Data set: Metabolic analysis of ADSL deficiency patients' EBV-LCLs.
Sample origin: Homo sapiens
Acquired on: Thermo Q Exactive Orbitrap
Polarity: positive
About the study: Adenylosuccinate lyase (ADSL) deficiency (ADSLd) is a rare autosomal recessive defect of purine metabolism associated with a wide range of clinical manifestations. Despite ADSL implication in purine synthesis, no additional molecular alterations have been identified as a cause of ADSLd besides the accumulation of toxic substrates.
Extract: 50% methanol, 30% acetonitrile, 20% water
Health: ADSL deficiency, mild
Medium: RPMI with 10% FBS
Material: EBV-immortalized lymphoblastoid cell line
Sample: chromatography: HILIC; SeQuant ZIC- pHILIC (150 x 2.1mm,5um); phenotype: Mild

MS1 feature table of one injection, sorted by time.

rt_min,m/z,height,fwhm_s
10.76,317.095,1.7e5,5
10.78,252.144,6.0e5,113
10.78,542.068,5.7e5,11
10.78,194.118,4.3e5,41
10.78,473.120,3.8e5,9
10.78,244.166,3.5e5,16
10.78,329.149,3.2e5,11
10.78,339.077,2.4e5,10
10.78,247.094,2.2e5,25
10.78,137.065,2.0e5,11
10.78,188.092,1.9e5,24
10.78,187.108,1.8e5,21
10.78,391.284,1.7e5,31
10.78,468.390,1.6e5,15
10.78,476.307,1.4e5,40
10.78,228.269,1.2e5,46
10.78,74.060,1.0e5,45
10.78,251.176,1.0e5,13
10.78,128.107,9.7e4,14
10.78,512.416,9.3e4,16
10.78,117.091,8.9e4,14
10.80,361.059,4.1e5,9
10.80,175.071,3.2e5,13
10.80,200.165,2.7e5,16
10.80,212.066,2.3e5,23
10.80,248.170,2.0e5,10
10.80,149.117,1.6e5,20
10.80,244.118,1.4e5,34
10.80,163.054,1.4e5,9
10.80,233.077,1.3e5,8
10.80,170.129,1.2e5,16
10.82,227.114,4.6e5,11
10.82,238.045,3.9e5,11
10.82,383.041,2.0e5,10
10.82,170.081,1.9e5,19
10.82,112.051,1.8e5,13
10.82,175.108,1.3e5,13
10.82,204.123,1.3e5,16
10.82,637.135,1.2e5,16
10.82,126.091,1.2e5,13
10.82,182.081,8.9e4,20
10.84,252.048,2.1e5,19
10.84,449.133,1.4e5,5
10.84,203.114,1.4e5,8
10.84,298.097,1.2e5,30
10.84,198.053,1.0e5,8
10.84,242.158,8.9e4,9
10.84,342.202,7.6e4,15
10.84,251.164,7.5e4,11
10.87,236.073,6.8e5,74
10.87,122.081,6.4e5,44
10.87,214.006,3.6e5,11
10.87,105.042,3.4e5,21
10.87,212.127,3.3e5,30
10.87,272.172,3.0e5,19
10.87,193.095,2.5e5,14
10.87,145.134,2.2e5,44
10.87,205.118,1.4e5,19
10.87,215.103,1.3e5,20
10.87,234.065,1.2e5,11
10.87,222.170,1.2e5,9
10.87,210.170,1.1e5,24
10.87,260.027,1.1e5,8
10.87,229.119,1.1e5,15
10.87,236.113,1.0e5,19
10.87,190.050,1.0e5,33
10.87,115.075,9.5e4,21
10.87,335.158,9.1e4,9
10.87,188.128,8.8e4,10
10.87,128.082,8.3e4,15
10.87,306.181,7.8e4,13
10.87,263.087,7.3e4,5
10.89,427.153,1.7e5,13
10.89,253.999,1.7e5,8
10.89,111.044,1.5e5,18
10.89,339.621,1.3e5,11
10.89,236.081,1.2e5,35
10.89,183.102,1.2e5,33
10.89,333.169,1.1e5,15
10.89,185.092,1.1e5,16
10.89,232.118,1.1e5,15
10.89,200.128,1.1e5,20
10.89,149.100,1.0e5,9
10.89,240.171,9.9e4,11
10.89,270.181,9.1e4,9
10.89,173.081,7.7e4,25
10.89,185.129,7.6e4,11
10.89,520.332,7.2e4,9
10.91,275.104,5.1e5,34
10.91,374.037,2.7e5,15
10.91,168.946,1.7e5,10
10.91,234.918,1.6e5,8
10.91,232.041,1.1e5,10
10.91,220.182,9.7e4,15
10.91,328.160,7.9e4,16
10.91,348.029,7.6e4,18
10.93,261.121,3.7e5,33
10.93,405.200,2.7e5,15
10.93,111.067,2.2e5,24
10.93,139.050,1.8e5,14
